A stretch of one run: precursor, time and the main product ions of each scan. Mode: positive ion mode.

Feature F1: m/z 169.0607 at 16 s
(169.061, 100); (151.051, 51); (152.031, 44); (124.035, 17); (110.994, 10); (154.944, 9); (128.012, 4)

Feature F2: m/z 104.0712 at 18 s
(104.072, 100); (87.045, 24); (86.060, 16); (86.961, 1)

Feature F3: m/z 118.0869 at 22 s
(118.087, 100); (85.085, 6)

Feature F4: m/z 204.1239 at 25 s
(204.125, 100); (85.029, 22); (176.985, 12); (145.046, 10); (144.101, 6); (158.976, 5); (150.969, 4); (181.027, 4); (129.140, 3); (86.032, 2)

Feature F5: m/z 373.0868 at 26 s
(198.039, 100); (120.967, 14); (199.040, 13); (239.013, 13); (174.986, 12); (237.003, 12); (335.173, 11); (136.066, 11); (158.050, 11); (201.978, 11)

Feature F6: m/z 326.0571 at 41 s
(326.060, 100); (224.975, 19); (211.032, 18); (181.058, 15); (113.096, 12); (298.048, 11); (175.979, 11); (219.084, 10); (322.154, 10); (169.157, 10)

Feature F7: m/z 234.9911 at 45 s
(192.979, 100); (150.971, 33); (173.959, 27); (132.960, 21); (209.980, 16); (116.959, 13); (177.008, 13); (192.947, 12); (197.044, 12); (211.933, 12)

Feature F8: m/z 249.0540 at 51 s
(203.050, 100); (249.056, 69); (207.021, 25); (100.022, 14); (204.059, 12); (192.009, 9); (121.068, 8); (189.013, 8); (209.032, 7); (173.974, 7)

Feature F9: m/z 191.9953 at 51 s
(170.067, 100); (132.958, 50); (136.063, 46); (150.971, 46); (149.014, 20); (162.970, 16); (142.956, 14); (114.948, 11); (98.976, 10); (84.957, 10)

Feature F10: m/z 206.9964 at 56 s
(206.995, 100); (102.976, 21); (159.088, 16); (164.988, 16); (162.968, 14); (182.976, 14); (113.943, 12); (158.975, 12); (189.003, 12); (174.977, 11)

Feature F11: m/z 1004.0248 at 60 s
(943.994, 100); (945.006, 34); (247.030, 13); (922.036, 12); (738.496, 11); (84.027, 10); (603.481, 10); (849.598, 10); (84.084, 9); (86.100, 9)

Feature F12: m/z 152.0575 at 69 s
(152.058, 100); (132.960, 19); (135.033, 14); (134.046, 6); (98.977, 4); (128.019, 4); (109.990, 3); (146.998, 3); (129.997, 3); (145.979, 2)

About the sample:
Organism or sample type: Mus musculus
Instrument: maXis
Title: CalTech murine model autism study
Tags: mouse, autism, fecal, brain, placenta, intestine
